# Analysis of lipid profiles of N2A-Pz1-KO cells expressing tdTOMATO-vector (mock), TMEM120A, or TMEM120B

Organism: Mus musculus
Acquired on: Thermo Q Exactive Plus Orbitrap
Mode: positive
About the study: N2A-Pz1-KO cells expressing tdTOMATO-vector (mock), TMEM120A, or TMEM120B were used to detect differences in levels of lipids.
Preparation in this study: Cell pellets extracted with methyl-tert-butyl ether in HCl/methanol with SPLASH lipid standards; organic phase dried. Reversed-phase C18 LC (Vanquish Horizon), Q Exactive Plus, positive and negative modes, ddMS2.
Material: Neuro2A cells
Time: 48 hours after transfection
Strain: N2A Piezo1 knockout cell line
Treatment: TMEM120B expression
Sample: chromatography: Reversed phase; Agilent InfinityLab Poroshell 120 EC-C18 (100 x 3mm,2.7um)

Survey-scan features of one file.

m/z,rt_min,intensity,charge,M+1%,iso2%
577.170,11.06,7.3e6,1,34,6
327.229,11.06,1.2e6,1,22,-
552.402,11.15,1.0e6,1,31,-
431.384,11.17,3.2e6,1,28,-
459.415,11.17,8.6e5,1,29,6
334.331,11.18,8.1e6,1,22,-
317.304,11.19,1.3e7,1,22,2
339.286,11.20,1.5e7,1,21,2
348.289,11.27,1.9e6,1,25,3
306.276,11.37,1.5e6,1,20,-
365.302,11.38,5.9e6,1,22,-
343.320,11.38,4.8e6,1,23,3
578.417,11.38,8.4e5,-,-,-
360.347,11.39,6.0e6,1,24,3
386.343,11.40,9.0e5,1,24,-
310.310,11.41,3.9e6,1,21,2
332.292,11.42,1.4e6,1,22,-
536.370,11.43,4.0e6,1,31,5
341.305,11.43,8.3e5,-,-,-
381.297,11.45,3.0e6,1,22,-
359.315,11.45,2.9e6,1,23,3
376.342,11.45,2.6e6,1,23,3
432.331,11.47,3.9e6,1,26,3
437.287,11.48,1.1e6,1,28,3
357.347,11.53,9.2e5,1,24,-
327.226,11.59,1.1e6,1,19,-
371.363,11.61,8.2e5,1,23,-
467.351,11.66,9.3e5,1,26,3
436.399,11.67,1.1e7,1,27,4
419.372,11.67,6.7e6,1,26,4
441.354,11.68,1.2e7,1,28,4
464.430,11.68,1.3e6,1,28,5
610.407,11.72,8.4e5,-,-,-
350.305,11.72,8.2e5,1,26,-
413.266,11.75,1.8e6,1,28,4
478.388,11.77,6.2e6,1,32,5
492.404,11.77,4.0e6,1,33,5
436.342,11.77,1.5e6,1,26,4
391.284,11.78,1.2e7,1,27,3
736.511,11.81,4.7e6,1,43,11
371.315,11.83,9.0e6,1,25,-
388.342,11.83,2.7e6,1,23,-
365.302,11.83,9.9e5,-,-,-
458.420,11.84,3.6e6,-,-,-
472.435,11.84,2.3e6,1,32,5
325.310,11.84,1.8e6,1,23,2
416.373,11.84,1.4e6,1,25,4
393.297,11.85,1.8e6,1,24,-
459.423,11.86,1.1e6,1,15,-
679.404,11.91,3.6e6,2,47,-
689.893,11.91,8.6e5,2,70,-
341.352,11.92,1.4e6,1,24,-
678.903,11.93,4.9e6,-,-,-
762.527,11.97,2.9e6,1,45,10
577.363,11.99,1.6e6,2,60,-
606.448,12.00,1.1e6,1,35,8
1153.719,12.01,1.0e6,-,-,-
360.289,12.01,9.6e5,1,26,-
367.318,12.02,1.6e7,-,-,-
390.393,12.02,1.2e6,1,28,-
711.646,12.02,1.0e6,1,54,15
345.336,12.03,1.5e7,1,24,3
362.362,12.03,1.3e7,1,24,3
368.321,12.04,3.6e6,1,11,-
312.325,12.05,2.0e6,1,23,2
336.289,12.10,1.4e6,1,23,-
704.652,12.13,9.3e5,1,46,10
425.446,12.15,1.3e6,1,33,5
383.399,12.18,6.5e6,1,24,3
540.425,12.18,4.9e6,1,37,6
400.378,12.19,8.5e5,1,27,-
774.280,12.20,1.5e6,1,32,-
338.341,12.21,7.8e7,1,25,3
675.675,12.21,6.0e6,1,50,12
722.532,12.21,2.2e6,1,45,11
697.657,12.21,2.0e6,1,49,10
360.323,12.22,2.5e7,1,23,3
369.383,12.22,1.2e6,-,-,-
465.318,12.26,2.4e6,1,26,-
460.362,12.27,8.0e6,1,28,4
838.558,12.27,8.7e5,1,52,16
748.547,12.27,8.6e5,1,44,-
329.242,12.28,8.9e5,-,-,-
488.394,12.29,9.7e5,1,30,6
362.305,12.29,8.8e5,1,24,-
934.639,12.29,8.5e5,1,68,22
734.495,12.36,9.6e5,1,43,-
441.297,12.37,1.7e6,-,-,-
876.558,12.40,1.5e6,1,51,-
575.503,12.40,1.1e6,1,42,-
852.558,12.42,1.6e6,1,50,14
692.918,12.42,1.5e6,2,70,-
350.302,12.42,1.4e6,1,24,-
328.320,12.43,1.2e7,1,21,-
765.546,12.47,1.7e6,-,-,-
760.511,12.49,9.4e5,1,40,7
419.315,12.50,1.2e7,1,30,4
902.574,12.50,6.6e6,1,52,-
506.420,12.50,5.1e6,1,34,-
520.435,12.50,2.9e6,1,36,7
464.373,12.50,1.7e6,1,30,-
492.404,12.50,9.4e5,1,35,-
625.518,12.51,2.3e6,1,43,10
907.529,12.51,1.6e6,1,52,-
675.542,12.52,5.2e6,1,41,9
764.542,12.52,3.7e6,-,-,-
749.532,12.54,8.5e5,1,46,-
759.586,12.56,2.4e6,1,43,11
570.546,12.56,1.6e6,1,42,8
882.569,12.56,1.2e6,-,-,-
780.537,12.57,3.7e6,1,46,-
339.289,12.57,3.0e6,1,25,3
790.558,12.57,9.3e5,-,-,-
700.487,12.58,2.5e6,1,41,-
594.472,12.58,1.4e6,1,45,9
397.382,12.58,1.0e6,1,35,7
678.506,12.59,3.4e7,1,41,10
797.529,12.62,1.5e6,-,-,-
792.574,12.63,4.1e6,1,50,-
775.547,12.63,2.5e6,1,47,14
353.341,12.63,9.6e5,1,30,-
608.464,12.64,4.4e6,1,37,8
757.537,12.64,1.1e6,1,49,-
522.596,12.65,9.8e5,1,36,-
878.574,12.68,1.5e6,-,-,-
634.480,12.68,8.3e5,-,-,-
723.540,12.68,8.2e5,1,40,9
854.574,12.70,3.2e6,1,50,14
859.529,12.71,9.0e5,1,52,-
342.336,12.74,2.0e6,-,-,-
871.568,12.74,8.3e5,-,-,-
701.558,12.74,1.2e7,1,43,10
806.553,12.74,2.1e6,-,-,-
750.563,12.77,1.5e6,-,-,-
340.357,12.78,2.7e6,1,25,-
885.545,12.78,2.7e6,1,54,-
726.503,12.78,1.6e6,1,42,-
749.531,12.78,1.4e6,1,46,10
771.513,12.78,8.7e5,1,47,15
863.563,12.79,5.9e6,1,48,15
577.518,12.79,4.9e6,1,40,-
807.556,12.79,1.0e6,-,-,-
704.521,12.80,4.7e7,1,44,10
880.589,12.80,1.5e7,1,49,15
603.534,12.80,8.4e6,1,42,10
766.558,12.80,6.9e6,1,44,11
762.526,12.81,1.0e7,1,43,10
784.509,12.81,8.5e5,1,42,-
689.558,12.81,6.8e6,1,41,10
801.596,12.81,9.5e5,1,47,14
928.589,12.81,9.3e5,1,62,-
430.375,12.84,1.9e6,1,17,-
909.544,12.85,2.6e6,1,60,16
764.578,12.85,8.7e5,-,-,-
904.589,12.86,2.3e7,1,52,-
627.534,12.86,9.0e6,1,46,10
706.933,12.86,1.5e6,2,73,-
887.563,12.87,7.3e6,1,50,-
692.521,12.87,3.3e6,1,42,10
366.372,12.87,1.3e6,1,25,-
429.372,12.87,6.0e6,-,-,-
778.537,12.88,1.2e6,1,51,-
755.540,12.89,1.8e6,-,-,-
836.542,12.93,7.7e6,1,54,-
754.537,12.93,3.6e6,-,-,-
730.537,12.93,2.7e7,1,46,12
568.456,12.93,2.6e6,1,36,7
664.526,12.93,2.5e6,1,40,-
930.605,12.93,1.6e6,-,-,-
554.441,12.93,1.4e6,1,34,-
668.618,12.93,8.3e5,1,52,-
788.542,12.94,6.1e6,1,47,13
931.608,12.97,8.6e5,-,-,-
808.568,12.98,1.3e7,1,49,13
569.561,12.98,5.3e6,1,38,9
812.542,12.98,3.1e6,1,43,-
804.552,12.98,1.4e6,1,44,-
638.607,12.98,1.0e6,1,44,-
719.540,13.01,2.1e6,-,-,-
447.346,13.02,3.6e6,1,29,-
534.451,13.03,1.1e6,1,40,8
838.558,13.05,6.2e6,1,55,-
718.536,13.05,4.8e6,-,-,-
550.628,13.05,1.6e6,1,36,11
748.547,13.05,1.2e6,-,-,-
703.574,13.06,1.2e8,1,45,11
725.555,13.06,3.4e6,1,50,10
690.543,13.07,2.0e6,1,44,10
890.582,13.09,1.9e6,-,-,-
873.584,13.09,1.2e6,1,54,18
906.605,13.11,9.2e6,1,51,-
629.549,13.13,4.8e6,1,43,12
780.552,13.13,4.5e6,1,49,-
728.518,13.13,4.1e6,1,45,-
814.558,13.13,2.6e6,-,-,-
911.561,13.13,1.0e6,-,-,-
706.537,13.13,1.4e8,1,43,10
882.605,13.13,7.3e6,1,51,16
865.578,13.13,4.1e6,1,52,16
889.579,13.13,3.5e6,-,-,-
